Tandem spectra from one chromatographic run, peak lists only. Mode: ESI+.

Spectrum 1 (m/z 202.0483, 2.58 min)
x:93.072 y:137; x:156.180 y:108; x:202.050 y:999

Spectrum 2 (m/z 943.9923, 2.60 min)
x:227.114 y:99; x:457.061 y:49; x:532.035 y:61; x:546.950 y:70; x:634.496 y:105; x:664.958 y:83; x:729.927 y:66; x:770.001 y:107; x:889.989 y:104; x:902.022 y:66; x:904.588 y:54; x:943.988 y:999

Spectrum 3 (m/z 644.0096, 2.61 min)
x:308.929 y:184; x:337.188 y:130; x:342.982 y:148; x:475.722 y:136; x:486.873 y:116; x:644.017 y:999

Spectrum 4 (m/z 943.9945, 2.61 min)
x:267.117 y:67; x:296.892 y:53; x:433.957 y:89; x:442.481 y:82; x:541.057 y:53; x:560.779 y:76; x:566.882 y:65; x:579.991 y:45; x:688.605 y:47; x:773.949 y:85; x:829.847 y:54; x:904.811 y:47; x:941.490 y:73; x:943.988 y:999

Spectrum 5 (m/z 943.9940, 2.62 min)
x:342.966 y:54; x:431.126 y:89; x:473.247 y:33; x:503.240 y:63; x:543.958 y:33; x:559.627 y:87; x:658.955 y:27; x:678.910 y:54; x:731.033 y:65; x:768.910 y:58; x:828.883 y:47; x:886.133 y:33; x:940.972 y:80; x:943.987 y:999

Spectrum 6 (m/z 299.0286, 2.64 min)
x:123.116 y:77; x:136.038 y:104; x:145.122 y:74; x:148.050 y:71; x:183.969 y:59; x:184.009 y:313; x:239.233 y:101; x:257.140 y:117; x:257.208 y:68; x:257.237 y:86; x:257.249 y:80; x:271.001 y:92; x:297.243 y:74; x:299.028 y:999

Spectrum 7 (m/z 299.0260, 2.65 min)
x:82.885 y:30; x:93.033 y:84; x:120.035 y:69; x:138.057 y:83; x:184.010 y:284; x:185.012 y:153; x:199.065 y:84; x:220.906 y:78; x:223.054 y:61; x:229.078 y:75; x:239.244 y:110; x:256.943 y:92; x:257.249 y:70; x:299.025 y:999

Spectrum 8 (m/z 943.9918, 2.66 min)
x:321.018 y:41; x:329.239 y:49; x:446.786 y:32; x:458.854 y:89; x:543.969 y:16; x:582.876 y:43; x:649.869 y:44; x:677.994 y:35; x:827.973 y:24; x:856.995 y:44; x:902.990 y:33; x:921.985 y:51; x:943.992 y:999

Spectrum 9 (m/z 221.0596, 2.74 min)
x:93.057 y:100; x:109.047 y:127; x:155.040 y:106; x:178.107 y:163; x:184.076 y:129; x:221.057 y:999

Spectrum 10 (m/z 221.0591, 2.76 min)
x:162.055 y:50; x:170.067 y:95; x:178.122 y:84; x:183.991 y:131; x:185.126 y:59; x:186.092 y:376; x:186.813 y:20; x:219.039 y:72; x:221.059 y:999

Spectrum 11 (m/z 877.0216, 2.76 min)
x:285.019 y:42; x:286.021 y:20; x:287.018 y:48; x:307.002 y:999; x:308.003 y:132; x:308.999 y:280; x:310.003 y:45; x:376.995 y:26; x:591.018 y:25

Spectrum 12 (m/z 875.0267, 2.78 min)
x:285.024 y:92; x:287.020 y:48; x:307.003 y:999; x:308.005 y:140; x:309.003 y:168; x:310.003 y:23; x:358.990 y:25; x:360.991 y:20; x:625.000 y:35

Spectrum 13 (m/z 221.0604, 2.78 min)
x:109.098 y:54; x:159.073 y:48; x:169.061 y:42; x:185.083 y:50; x:186.084 y:185; x:201.818 y:17; x:206.990 y:49; x:216.966 y:52; x:221.060 y:999

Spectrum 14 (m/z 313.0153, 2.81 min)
x:93.033 y:54; x:120.044 y:60; x:148.050 y:51; x:183.973 y:53; x:184.006 y:168; x:185.995 y:78; x:243.056 y:61; x:252.040 y:49; x:271.069 y:66; x:295.058 y:85; x:311.080 y:73; x:311.115 y:49; x:311.315 y:58; x:313.020 y:999

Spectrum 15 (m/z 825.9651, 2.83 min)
x:169.950 y:68; x:245.899 y:72; x:253.919 y:61; x:263.901 y:126; x:292.941 y:88; x:319.937 y:73; x:337.897 y:103; x:359.912 y:72; x:444.951 y:62; x:469.936 y:103; x:581.941 y:86; x:683.204 y:67; x:693.938 y:115; x:825.974 y:999

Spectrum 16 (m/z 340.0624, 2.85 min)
x:178.095 y:229; x:274.918 y:158; x:282.071 y:293; x:283.083 y:105; x:283.128 y:50; x:283.160 y:141; x:286.937 y:105; x:298.122 y:76; x:312.092 y:94; x:326.016 y:146; x:340.057 y:999

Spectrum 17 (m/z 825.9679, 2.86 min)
x:181.087 y:69; x:183.901 y:62; x:232.841 y:70; x:245.889 y:119; x:247.005 y:63; x:265.896 y:90; x:337.895 y:75; x:386.954 y:84; x:581.944 y:74; x:677.978 y:74; x:693.847 y:59; x:693.952 y:126; x:694.941 y:60; x:825.973 y:999

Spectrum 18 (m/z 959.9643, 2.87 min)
x:321.933 y:70; x:469.929 y:66; x:646.903 y:54; x:655.971 y:34; x:713.948 y:58; x:714.714 y:34; x:762.073 y:36; x:769.979 y:40; x:825.948 y:53; x:901.885 y:57; x:922.026 y:82; x:951.002 y:61; x:957.993 y:227; x:959.957 y:999

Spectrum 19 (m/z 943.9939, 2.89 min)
x:263.919 y:20; x:273.888 y:34; x:293.913 y:17; x:301.200 y:27; x:384.901 y:28; x:424.490 y:24; x:574.893 y:26; x:723.089 y:15; x:761.422 y:19; x:791.978 y:21; x:841.101 y:17; x:901.985 y:25; x:943.991 y:999

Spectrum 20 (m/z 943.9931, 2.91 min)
x:291.087 y:55; x:297.914 y:61; x:436.788 y:50; x:567.075 y:55; x:569.059 y:47; x:659.953 y:50; x:677.891 y:50; x:677.969 y:63; x:706.757 y:58; x:822.965 y:74; x:884.970 y:49; x:922.031 y:54; x:936.715 y:46; x:943.993 y:999

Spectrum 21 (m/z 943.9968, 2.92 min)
x:229.266 y:31; x:279.945 y:157; x:319.927 y:49; x:370.963 y:114; x:546.952 y:50; x:557.067 y:76; x:630.830 y:97; x:647.021 y:54; x:657.957 y:58; x:689.245 y:68; x:698.033 y:103; x:789.758 y:54; x:901.987 y:95; x:943.992 y:999

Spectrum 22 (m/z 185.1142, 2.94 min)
x:93.074 y:179; x:143.999 y:63; x:163.107 y:205; x:182.140 y:37; x:185.115 y:999

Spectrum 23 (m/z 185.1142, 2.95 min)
x:153.942 y:83; x:160.977 y:123; x:163.105 y:71; x:185.115 y:999

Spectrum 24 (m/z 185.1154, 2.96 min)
x:163.114 y:83; x:185.113 y:999

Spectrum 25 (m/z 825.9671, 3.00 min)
x:245.892 y:75; x:263.907 y:82; x:321.924 y:57; x:330.995 y:52; x:335.906 y:70; x:358.895 y:49; x:447.921 y:48; x:465.979 y:48; x:558.987 y:52; x:579.728 y:51; x:581.938 y:131; x:693.964 y:76; x:695.944 y:74; x:825.966 y:999

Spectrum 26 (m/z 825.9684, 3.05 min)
x:225.937 y:88; x:227.926 y:131; x:228.884 y:71; x:299.915 y:64; x:333.913 y:107; x:335.902 y:119; x:337.877 y:67; x:341.909 y:68; x:474.908 y:71; x:543.974 y:72; x:622.036 y:64; x:693.941 y:187; x:695.911 y:85; x:825.967 y:999

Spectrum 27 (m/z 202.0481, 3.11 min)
x:160.043 y:149; x:169.163 y:59; x:178.967 y:201; x:183.032 y:69; x:202.047 y:999

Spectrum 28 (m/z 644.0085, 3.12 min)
x:344.953 y:100; x:350.107 y:82; x:416.955 y:59; x:502.171 y:129; x:615.921 y:46; x:620.270 y:82; x:644.011 y:999

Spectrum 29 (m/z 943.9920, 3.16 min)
x:342.920 y:73; x:536.732 y:33; x:540.803 y:40; x:739.040 y:72; x:756.541 y:39; x:864.930 y:36; x:890.074 y:47; x:943.996 y:999

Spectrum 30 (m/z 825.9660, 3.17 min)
x:244.887 y:50; x:266.865 y:73; x:339.900 y:54; x:355.904 y:50; x:356.859 y:77; x:375.909 y:45; x:469.886 y:49; x:469.920 y:51; x:559.918 y:49; x:561.847 y:74; x:693.944 y:144; x:695.946 y:47; x:822.000 y:66; x:825.966 y:999

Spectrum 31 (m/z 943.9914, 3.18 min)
x:278.955 y:31; x:480.464 y:62; x:527.958 y:44; x:535.686 y:43; x:568.037 y:43; x:601.136 y:43; x:655.946 y:44; x:678.973 y:59; x:789.995 y:34; x:901.991 y:31; x:913.510 y:31; x:922.002 y:81; x:941.024 y:64; x:944.000 y:999

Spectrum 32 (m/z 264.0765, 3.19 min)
x:123.073 y:999; x:197.070 y:792; x:198.111 y:879; x:247.244 y:568

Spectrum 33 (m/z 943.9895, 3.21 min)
x:333.892 y:69; x:424.867 y:80; x:489.911 y:66; x:553.022 y:24; x:563.936 y:74; x:570.990 y:21; x:621.936 y:44; x:665.962 y:95; x:726.699 y:86; x:730.728 y:48; x:767.106 y:48; x:791.000 y:74; x:824.259 y:35; x:943.992 y:999

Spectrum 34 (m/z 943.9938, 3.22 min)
x:248.062 y:69; x:306.883 y:41; x:365.084 y:41; x:506.909 y:33; x:510.757 y:45; x:586.511 y:24; x:645.032 y:66; x:665.446 y:26; x:789.987 y:40; x:834.733 y:35; x:884.017 y:63; x:901.970 y:33; x:902.034 y:85; x:943.995 y:999

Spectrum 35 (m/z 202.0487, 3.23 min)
x:121.100 y:85; x:179.975 y:96; x:185.024 y:70; x:202.047 y:999

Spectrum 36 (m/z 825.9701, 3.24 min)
x:246.924 y:69; x:263.911 y:81; x:267.949 y:72; x:273.909 y:84; x:307.902 y:71; x:337.901 y:97; x:469.920 y:64; x:523.961 y:63; x:559.930 y:67; x:581.936 y:146; x:584.945 y:80; x:693.941 y:101; x:737.038 y:63; x:825.965 y:999

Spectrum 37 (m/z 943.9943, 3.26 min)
x:293.157 y:55; x:411.205 y:30; x:412.799 y:56; x:424.475 y:64; x:480.506 y:73; x:482.157 y:50; x:622.999 y:70; x:664.702 y:91; x:748.019 y:55; x:756.927 y:59; x:902.014 y:28; x:941.943 y:44; x:944.002 y:999

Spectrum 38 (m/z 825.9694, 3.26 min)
x:245.883 y:50; x:250.916 y:68; x:263.902 y:85; x:357.911 y:47; x:358.890 y:103; x:421.928 y:50; x:465.921 y:45; x:507.859 y:65; x:584.920 y:47; x:601.960 y:48; x:613.280 y:52; x:693.956 y:225; x:695.943 y:117; x:825.960 y:999

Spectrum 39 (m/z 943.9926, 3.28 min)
x:258.922 y:66; x:339.224 y:47; x:413.894 y:62; x:454.921 y:93; x:563.965 y:44; x:589.226 y:53; x:602.758 y:51; x:725.113 y:49; x:737.408 y:61; x:786.953 y:40; x:902.509 y:37; x:941.024 y:42; x:941.519 y:47; x:943.990 y:999

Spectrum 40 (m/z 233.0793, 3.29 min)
x:171.098 y:164; x:229.996 y:94; x:233.078 y:999

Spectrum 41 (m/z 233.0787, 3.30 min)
x:163.011 y:151; x:233.079 y:999

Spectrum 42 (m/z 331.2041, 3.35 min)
x:98.988 y:999; x:174.130 y:265; x:203.094 y:624; x:217.072 y:453; x:247.083 y:640; x:268.867 y:343

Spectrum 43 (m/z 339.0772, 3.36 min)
x:127.058 y:68; x:136.041 y:62; x:155.069 y:167; x:156.067 y:151; x:158.082 y:56; x:184.010 y:190; x:184.080 y:56; x:199.099 y:65; x:239.059 y:73; x:256.119 y:87; x:257.252 y:156; x:273.089 y:110; x:281.070 y:62; x:339.074 y:999

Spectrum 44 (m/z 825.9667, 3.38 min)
x:237.000 y:75; x:245.891 y:64; x:248.996 y:73; x:263.908 y:103; x:302.925 y:80; x:333.870 y:67; x:337.911 y:83; x:339.900 y:101; x:385.885 y:75; x:470.932 y:64; x:581.944 y:73; x:694.937 y:100; x:822.027 y:84; x:825.963 y:999

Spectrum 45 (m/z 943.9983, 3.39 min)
x:176.984 y:87; x:267.984 y:69; x:315.974 y:61; x:357.053 y:65; x:395.489 y:107; x:545.991 y:109; x:653.142 y:53; x:657.990 y:53; x:671.158 y:63; x:718.938 y:49; x:789.970 y:79; x:825.195 y:81; x:860.128 y:85; x:943.994 y:999

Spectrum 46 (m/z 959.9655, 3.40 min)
x:311.122 y:89; x:453.044 y:84; x:569.973 y:73; x:601.914 y:86; x:701.210 y:130; x:713.971 y:152; x:731.951 y:150; x:770.021 y:73; x:786.721 y:80; x:826.974 y:118; x:941.007 y:184; x:957.795 y:82; x:957.993 y:469; x:959.966 y:999

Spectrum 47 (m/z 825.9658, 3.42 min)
x:216.956 y:91; x:230.928 y:71; x:245.890 y:163; x:333.016 y:74; x:355.906 y:77; x:375.916 y:64; x:469.925 y:65; x:520.967 y:67; x:559.936 y:85; x:581.936 y:123; x:583.935 y:65; x:681.054 y:82; x:693.886 y:71; x:825.964 y:999

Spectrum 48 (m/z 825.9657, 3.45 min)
x:245.890 y:274; x:263.892 y:148; x:293.891 y:117; x:311.072 y:132; x:311.091 y:148; x:320.923 y:106; x:333.028 y:161; x:345.926 y:132; x:356.904 y:152; x:423.082 y:156; x:461.990 y:141; x:469.930 y:256; x:693.966 y:195; x:825.967 y:999

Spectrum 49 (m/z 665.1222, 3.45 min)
x:243.958 y:95; x:349.007 y:116; x:351.024 y:148; x:355.044 y:999; x:356.062 y:79; x:356.836 y:102; x:357.053 y:118; x:373.018 y:88; x:385.959 y:150; x:424.983 y:125; x:446.954 y:141; x:510.113 y:132; x:622.233 y:116; x:665.128 y:109

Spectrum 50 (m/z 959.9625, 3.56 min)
x:259.932 y:80; x:277.916 y:131; x:284.854 y:88; x:353.885 y:98; x:424.456 y:88; x:424.980 y:109; x:695.957 y:86; x:754.759 y:80; x:760.821 y:113; x:789.978 y:183; x:868.187 y:84; x:957.915 y:119; x:957.982 y:386; x:959.960 y:999

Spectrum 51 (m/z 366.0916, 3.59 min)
x:88.053 y:157; x:242.027 y:88; x:260.953 y:184; x:319.252 y:122; x:319.293 y:42; x:323.970 y:161; x:358.940 y:153; x:364.141 y:161; x:364.177 y:134; x:366.097 y:999

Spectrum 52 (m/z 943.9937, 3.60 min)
x:338.763 y:48; x:375.042 y:85; x:433.087 y:60; x:461.861 y:48; x:475.257 y:42; x:480.504 y:99; x:525.503 y:71; x:539.735 y:53; x:635.138 y:42; x:714.787 y:46; x:846.711 y:57; x:944.000 y:999

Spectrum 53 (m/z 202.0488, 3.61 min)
x:178.958 y:103; x:185.045 y:78; x:202.048 y:999

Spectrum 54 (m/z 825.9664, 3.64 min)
x:241.901 y:74; x:245.892 y:81; x:246.880 y:71; x:328.981 y:80; x:331.934 y:64; x:433.935 y:81; x:449.920 y:82; x:469.774 y:66; x:553.912 y:64; x:561.934 y:66; x:657.982 y:66; x:693.943 y:65; x:783.075 y:69; x:825.963 y:999

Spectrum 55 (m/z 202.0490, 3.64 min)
x:135.001 y:140; x:143.999 y:122; x:174.050 y:131; x:202.048 y:999

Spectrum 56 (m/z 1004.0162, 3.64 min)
x:84.081 y:115; x:361.270 y:99; x:402.875 y:87; x:439.005 y:108; x:556.823 y:44; x:558.699 y:50; x:639.052 y:87; x:747.984 y:62; x:869.334 y:48; x:924.703 y:63; x:943.864 y:101; x:943.984 y:999; x:944.403 y:91; x:945.011 y:385

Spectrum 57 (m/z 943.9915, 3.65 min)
x:195.106 y:93; x:267.908 y:71; x:324.869 y:57; x:446.142 y:93; x:471.114 y:79; x:493.898 y:74; x:561.223 y:49; x:639.928 y:83; x:657.901 y:69; x:713.507 y:83; x:722.679 y:79; x:741.918 y:103; x:766.015 y:45; x:943.998 y:999

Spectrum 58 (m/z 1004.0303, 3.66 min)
x:393.105 y:39; x:492.771 y:63; x:492.873 y:61; x:621.867 y:49; x:634.699 y:60; x:695.897 y:101; x:736.793 y:62; x:756.369 y:48; x:826.997 y:52; x:857.068 y:56; x:932.440 y:48; x:943.755 y:41; x:943.996 y:999; x:944.996 y:310

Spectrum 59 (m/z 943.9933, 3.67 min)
x:133.990 y:114; x:278.894 y:66; x:307.157 y:99; x:433.949 y:117; x:507.111 y:129; x:558.970 y:160; x:630.130 y:61; x:639.944 y:66; x:760.945 y:86; x:886.783 y:38; x:901.989 y:74; x:943.993 y:999

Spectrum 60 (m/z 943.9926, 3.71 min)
x:248.911 y:85; x:448.795 y:75; x:545.971 y:55; x:565.969 y:89; x:629.667 y:70; x:790.013 y:87; x:808.025 y:77; x:861.972 y:119; x:867.969 y:51; x:902.007 y:102; x:906.976 y:55; x:944.002 y:999

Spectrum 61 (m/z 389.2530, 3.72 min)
x:137.003 y:127; x:149.021 y:157; x:158.995 y:171; x:167.028 y:142; x:171.038 y:103; x:270.916 y:207; x:331.211 y:74; x:347.134 y:112; x:369.112 y:53; x:371.230 y:160; x:389.253 y:999

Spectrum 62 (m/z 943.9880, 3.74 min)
x:307.127 y:57; x:473.216 y:48; x:506.098 y:51; x:514.940 y:47; x:565.953 y:54; x:603.093 y:95; x:608.767 y:63; x:657.943 y:75; x:677.985 y:38; x:705.913 y:57; x:789.984 y:67; x:821.051 y:47; x:922.016 y:72; x:943.993 y:999

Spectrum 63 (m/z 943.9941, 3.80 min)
x:256.129 y:45; x:321.906 y:27; x:497.085 y:54; x:565.963 y:36; x:587.920 y:51; x:671.737 y:42; x:696.094 y:44; x:736.677 y:54; x:739.164 y:29; x:846.986 y:43; x:943.992 y:999

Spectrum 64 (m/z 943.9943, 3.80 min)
x:101.053 y:32; x:210.074 y:35; x:233.127 y:54; x:312.878 y:47; x:345.935 y:48; x:368.793 y:33; x:453.949 y:33; x:462.964 y:39; x:562.822 y:30; x:590.800 y:39; x:674.926 y:32; x:789.972 y:48; x:830.920 y:32; x:944.002 y:999

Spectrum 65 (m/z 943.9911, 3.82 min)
x:175.039 y:90; x:345.044 y:70; x:402.975 y:86; x:442.978 y:64; x:451.981 y:78; x:476.164 y:64; x:594.871 y:68; x:641.129 y:37; x:644.826 y:92; x:670.995 y:43; x:747.318 y:64; x:748.718 y:82; x:848.670 y:51; x:943.991 y:999

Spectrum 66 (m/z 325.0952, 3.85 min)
x:108.045 y:472; x:110.106 y:222; x:156.013 y:205; x:170.089 y:230; x:174.906 y:205; x:241.044 y:171; x:267.221 y:134; x:267.265 y:150; x:285.017 y:289; x:285.275 y:180; x:286.283 y:255; x:297.053 y:180; x:297.086 y:184; x:325.093 y:999

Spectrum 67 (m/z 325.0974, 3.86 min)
x:95.084 y:103; x:97.107 y:117; x:149.129 y:144; x:156.011 y:186; x:195.965 y:88; x:209.199 y:119; x:232.042 y:105; x:256.923 y:36; x:266.228 y:126; x:283.266 y:40; x:303.278 y:105; x:323.216 y:121; x:325.095 y:999

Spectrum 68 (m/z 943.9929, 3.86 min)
x:329.252 y:65; x:424.490 y:54; x:502.931 y:41; x:674.955 y:34; x:730.655 y:52; x:786.908 y:73; x:794.721 y:72; x:805.141 y:41; x:809.246 y:38; x:829.373 y:51; x:840.583 y:34; x:921.925 y:44; x:941.501 y:90; x:943.998 y:999

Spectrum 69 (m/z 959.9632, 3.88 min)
x:175.984 y:87; x:201.050 y:142; x:250.926 y:90; x:301.141 y:79; x:336.859 y:92; x:433.953 y:114; x:586.970 y:104; x:595.149 y:102; x:673.777 y:106; x:679.000 y:77; x:713.957 y:83; x:734.915 y:69; x:957.986 y:433; x:959.966 y:999

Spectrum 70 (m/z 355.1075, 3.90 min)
x:174.029 y:128; x:185.056 y:107; x:200.086 y:109; x:222.060 y:208; x:243.047 y:107; x:243.091 y:178; x:259.117 y:679; x:305.073 y:999; x:307.098 y:122; x:323.083 y:788; x:324.074 y:173; x:324.092 y:171; x:325.078 y:134; x:355.105 y:112

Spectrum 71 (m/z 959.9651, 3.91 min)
x:341.941 y:207; x:361.953 y:230; x:422.980 y:175; x:429.120 y:207; x:467.879 y:175; x:480.484 y:450; x:536.073 y:347; x:677.966 y:175; x:688.922 y:230; x:825.981 y:252; x:902.008 y:171; x:957.945 y:252; x:958.035 y:207; x:959.963 y:999

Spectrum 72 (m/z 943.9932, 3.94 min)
x:179.063 y:86; x:309.904 y:66; x:326.970 y:77; x:444.811 y:66; x:457.692 y:82; x:484.500 y:76; x:545.075 y:76; x:553.958 y:50; x:594.794 y:59; x:630.868 y:84; x:680.920 y:92; x:770.002 y:61; x:790.015 y:55; x:944.000 y:999

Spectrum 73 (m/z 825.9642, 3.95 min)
x:256.946 y:65; x:266.887 y:65; x:299.935 y:63; x:311.811 y:59; x:315.899 y:58; x:337.902 y:92; x:339.903 y:96; x:359.076 y:60; x:447.917 y:64; x:472.926 y:67; x:561.969 y:65; x:693.949 y:242; x:821.992 y:59; x:825.967 y:999

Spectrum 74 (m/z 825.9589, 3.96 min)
x:245.936 y:776; x:248.924 y:694; x:263.903 y:999; x:264.884 y:470; x:275.912 y:600; x:315.906 y:788; x:347.292 y:494; x:357.899 y:635; x:375.801 y:600; x:467.885 y:588; x:469.928 y:482; x:581.944 y:506; x:693.935 y:541; x:711.953 y:553

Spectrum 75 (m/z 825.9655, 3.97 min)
x:209.080 y:84; x:245.892 y:145; x:263.897 y:70; x:265.937 y:60; x:266.884 y:61; x:272.154 y:67; x:331.966 y:67; x:437.213 y:79; x:469.915 y:68; x:648.042 y:57; x:693.951 y:121; x:695.936 y:74; x:695.966 y:66; x:825.966 y:999

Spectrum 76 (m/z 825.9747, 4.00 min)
x:245.861 y:76; x:247.893 y:59; x:263.900 y:77; x:266.892 y:111; x:286.891 y:64; x:424.341 y:92; x:469.135 y:59; x:470.844 y:61; x:531.969 y:67; x:563.949 y:57; x:581.942 y:61; x:583.937 y:68; x:693.961 y:113; x:825.968 y:999

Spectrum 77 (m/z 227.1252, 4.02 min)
x:105.921 y:127; x:163.006 y:90; x:168.868 y:66; x:186.956 y:118; x:227.127 y:999

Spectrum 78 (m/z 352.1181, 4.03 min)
x:163.032 y:90; x:195.100 y:121; x:222.046 y:107; x:271.098 y:126; x:293.145 y:121; x:306.093 y:157; x:312.115 y:191; x:327.039 y:174; x:334.103 y:160; x:336.110 y:95; x:350.222 y:157; x:352.119 y:999

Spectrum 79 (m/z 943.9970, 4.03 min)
x:278.192 y:140; x:342.107 y:75; x:370.920 y:66; x:371.824 y:77; x:384.784 y:135; x:416.853 y:46; x:539.199 y:49; x:579.132 y:51; x:683.268 y:131; x:764.376 y:47; x:800.416 y:67; x:803.194 y:73; x:860.136 y:73; x:943.989 y:999

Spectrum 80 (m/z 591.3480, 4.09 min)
x:178.076 y:34; x:205.100 y:24; x:233.131 y:100; x:234.137 y:20; x:278.148 y:53; x:278.190 y:999; x:279.193 y:253

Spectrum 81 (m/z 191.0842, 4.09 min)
x:165.075 y:88; x:191.083 y:999

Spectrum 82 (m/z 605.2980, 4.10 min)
x:179.082 y:40; x:192.092 y:42; x:218.103 y:44; x:233.137 y:113; x:247.868 y:33; x:278.192 y:999; x:279.192 y:229; x:323.200 y:33; x:447.038 y:29; x:542.921 y:30; x:544.919 y:40

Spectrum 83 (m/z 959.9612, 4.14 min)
x:310.890 y:131; x:337.917 y:152; x:357.913 y:134; x:366.941 y:165; x:559.958 y:128; x:611.224 y:196; x:690.834 y:143; x:703.045 y:140; x:710.893 y:152; x:902.020 y:137; x:955.481 y:143; x:957.631 y:131; x:957.985 y:255; x:959.961 y:999

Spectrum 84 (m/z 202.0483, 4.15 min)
x:87.030 y:73; x:167.097 y:49; x:178.980 y:75; x:185.048 y:126; x:195.996 y:110; x:202.049 y:999

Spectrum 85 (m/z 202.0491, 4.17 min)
x:156.181 y:206; x:202.051 y:999

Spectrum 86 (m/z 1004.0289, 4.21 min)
x:325.168 y:118; x:339.970 y:206; x:380.393 y:97; x:433.910 y:133; x:444.118 y:94; x:651.227 y:109; x:902.005 y:94; x:943.842 y:106; x:943.987 y:999; x:944.446 y:136; x:945.029 y:519; x:945.913 y:118; x:960.946 y:127; x:1001.188 y:100

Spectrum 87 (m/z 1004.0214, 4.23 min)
x:474.162 y:76; x:520.909 y:52; x:561.002 y:55; x:703.758 y:61; x:747.938 y:50; x:881.246 y:128; x:913.074 y:55; x:922.023 y:52; x:943.816 y:52; x:943.992 y:999; x:944.083 y:149; x:944.999 y:206; x:945.988 y:111; x:959.113 y:55

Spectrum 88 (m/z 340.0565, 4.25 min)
x:185.025 y:229; x:197.044 y:251; x:224.888 y:157; x:256.116 y:220; x:296.099 y:305; x:314.136 y:49; x:318.894 y:143; x:340.059 y:999

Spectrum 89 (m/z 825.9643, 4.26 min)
x:204.970 y:44; x:243.893 y:57; x:245.895 y:60; x:391.928 y:63; x:449.899 y:61; x:577.966 y:45; x:581.923 y:46; x:599.950 y:64; x:600.947 y:58; x:634.866 y:61; x:668.847 y:45; x:693.947 y:97; x:789.975 y:50; x:825.964 y:999

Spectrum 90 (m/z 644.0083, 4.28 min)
x:129.109 y:195; x:247.913 y:171; x:292.869 y:104; x:322.907 y:137; x:380.818 y:183; x:426.026 y:104; x:436.068 y:125; x:441.106 y:134; x:453.136 y:199; x:502.907 y:162; x:520.871 y:147; x:584.353 y:153; x:596.563 y:110; x:644.006 y:999

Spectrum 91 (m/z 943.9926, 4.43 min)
x:398.777 y:48; x:490.212 y:62; x:523.767 y:55; x:570.986 y:58; x:670.094 y:55; x:799.001 y:44; x:888.320 y:38; x:943.999 y:999

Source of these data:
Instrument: maXis
Preparation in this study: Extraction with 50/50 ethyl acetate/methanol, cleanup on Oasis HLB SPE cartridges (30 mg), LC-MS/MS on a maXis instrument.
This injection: run type: pooled QC
Project: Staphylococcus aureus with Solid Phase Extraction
